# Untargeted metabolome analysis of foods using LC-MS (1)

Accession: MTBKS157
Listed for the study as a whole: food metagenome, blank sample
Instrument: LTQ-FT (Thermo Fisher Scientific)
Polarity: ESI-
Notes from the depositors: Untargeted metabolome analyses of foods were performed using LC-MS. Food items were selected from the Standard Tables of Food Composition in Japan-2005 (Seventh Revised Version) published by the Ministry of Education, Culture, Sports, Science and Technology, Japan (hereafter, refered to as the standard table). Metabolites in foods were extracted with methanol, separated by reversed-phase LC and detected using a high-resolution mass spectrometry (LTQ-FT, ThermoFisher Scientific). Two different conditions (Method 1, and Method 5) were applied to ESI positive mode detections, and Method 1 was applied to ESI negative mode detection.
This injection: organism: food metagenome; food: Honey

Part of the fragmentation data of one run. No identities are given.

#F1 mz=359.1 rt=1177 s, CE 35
peak_mz      Int.
113.0        24
142.0        28
179.0        64
191.2        19
196.9        32
223.3        18
233.1        17
262.2        40
269.1        29
271.3        17
281.3        22
313.1        45
315.3        65
322.5        100
323.3        19
329.3        16
340.1        16
341.1        72

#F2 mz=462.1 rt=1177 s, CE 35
peak_mz      Int.
282.2        100
300.3        4
328.2        4
342.2        3
372.2        32
408.4        4
416.0        5

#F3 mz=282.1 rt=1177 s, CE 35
peak_mz      Int.
132.9        4
150.0        100

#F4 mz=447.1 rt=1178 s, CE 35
peak_mz      Int.
267.2        100
401.0        8
402.2        4

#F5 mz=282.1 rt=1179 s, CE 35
peak_mz      Int.
133.0        4
150.0        100

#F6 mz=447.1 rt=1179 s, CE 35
peak_mz      Int.
267.2        100
401.2        5
429.3        2

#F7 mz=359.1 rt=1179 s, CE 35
peak_mz      Int.
113.1        19
150.9        35
166.7        17
179.1        82
215.2        17
249.0        18
261.1        32
263.0        34
269.2        79
271.2        41
287.0        21
313.1        100
315.1        47
316.9        26
323.3        69
328.2        17
340.2        23
341.2        86

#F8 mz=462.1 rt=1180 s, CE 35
peak_mz      Int.
150.0        3
282.1        100
328.2        3
337.2        3
340.4        3
342.1        3
354.2        2
365.2        2
366.2        2
372.3        9
384.1        5
399.5        2
402.3        4
416.0        5
426.4        2
444.2        5

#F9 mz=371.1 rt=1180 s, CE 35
peak_mz      Int.
191.1        2
323.1        13
324.3        11
325.2        100

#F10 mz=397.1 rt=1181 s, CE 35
peak_mz      Int.
124.8        2
235.1        3
274.1        2
301.1        3
307.3        3
308.4        3
321.0        2
323.2        100
332.4        4
351.0        38
369.4        2
379.3        5

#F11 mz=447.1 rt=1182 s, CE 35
peak_mz      Int.
267.1        100
401.3        6

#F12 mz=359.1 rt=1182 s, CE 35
peak_mz      Int.
179.0        67
219.1        24
225.3        15
257.1        28
258.1        15
261.9        16
269.3        17
275.2        22
293.3        15
299.2        18
301.5        30
305.2        15
312.9        31
315.1        22
322.1        15
323.2        46
340.3        28
341.1        100

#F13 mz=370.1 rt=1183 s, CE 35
peak_mz      Int.
323.1        32
324.1        100

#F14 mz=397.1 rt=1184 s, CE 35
peak_mz      Int.
277.3        3
309.1        2
321.2        2
323.1        100
351.1        48
369.3        5
377.0        3

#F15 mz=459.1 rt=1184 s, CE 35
peak_mz      Int.
143.2        9
160.3        7
160.9        7
179.0        7
256.9        5
278.0        5
279.2        37
297.3        14
333.2        5
340.7        19
351.3        9
368.9        29
397.2        8
398.3        10
413.2        100
414.2        5
415.3        17
441.2        6

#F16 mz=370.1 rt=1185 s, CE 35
peak_mz      Int.
323.1        30
324.1        100

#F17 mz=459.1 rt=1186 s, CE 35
peak_mz      Int.
161.0        16
179.1        46
251.1        14
279.2        24
279.9        14
287.3        14
297.3        11
323.0        12
341.2        100
357.2        16
378.0        10
383.4        17
399.0        13
412.8        48
413.4        82
415.4        15
441.2        33
442.3        23

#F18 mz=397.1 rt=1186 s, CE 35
peak_mz      Int.
267.3        3
307.1        4
309.4        3
316.9        2
323.2        100
349.9        4
351.0        29
369.4        10

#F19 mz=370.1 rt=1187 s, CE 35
peak_mz      Int.
323.2        26
324.1        100

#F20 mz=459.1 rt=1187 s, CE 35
peak_mz      Int.
153.0        6
161.0        4
178.9        25
251.2        9
279.2        6
281.1        7
297.2        14
339.3        16
341.1        76
343.1        8
344.4        8
368.2        11
383.2        35
385.2        5
413.2        100
414.5        12
440.3        6
441.3        13

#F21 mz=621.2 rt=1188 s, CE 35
peak_mz      Int.
341.0        3
440.4        2
503.2        100
531.4        3
603.4        3

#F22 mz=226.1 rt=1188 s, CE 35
peak_mz      Int.
98.1         3
128.1        5
179.2        23
180.0        100
182.3        9

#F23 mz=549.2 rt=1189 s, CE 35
peak_mz      Int.
267.0        5
370.1        3
503.5        20
504.3        100
532.2        3

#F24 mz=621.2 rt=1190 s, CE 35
peak_mz      Int.
323.2        4
340.9        6
443.1        3
459.4        2
485.0        5
503.3        100
577.1        3
603.3        3

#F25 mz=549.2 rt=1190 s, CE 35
peak_mz      Int.
267.2        2
370.1        6
388.3        2
503.3        10
504.3        100

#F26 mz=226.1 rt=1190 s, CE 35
peak_mz      Int.
153.9        3
178.1        2
179.3        16
179.9        100
181.9        4
198.1        3
208.1        3

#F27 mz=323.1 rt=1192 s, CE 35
peak_mz      Int.
100.9        20
112.9        45
119.0        8
124.9        9
130.9        5
143.0        24
155.0        5
160.9        100
167.1        7
179.0        15
203.1        8
215.0        9
221.0        25
233.0        84
250.9        5
277.1        13
293.2        6
305.1        40

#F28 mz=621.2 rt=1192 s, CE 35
peak_mz      Int.
341.1        16
503.3        100

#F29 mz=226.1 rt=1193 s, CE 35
peak_mz      Int.
144.0        2
179.0        31
180.0        100
182.0        4
198.0        5
208.0        2

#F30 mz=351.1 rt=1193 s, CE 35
peak_mz      Int.
143.0        2
161.0        2
179.0        2
305.1        100
323.0        3
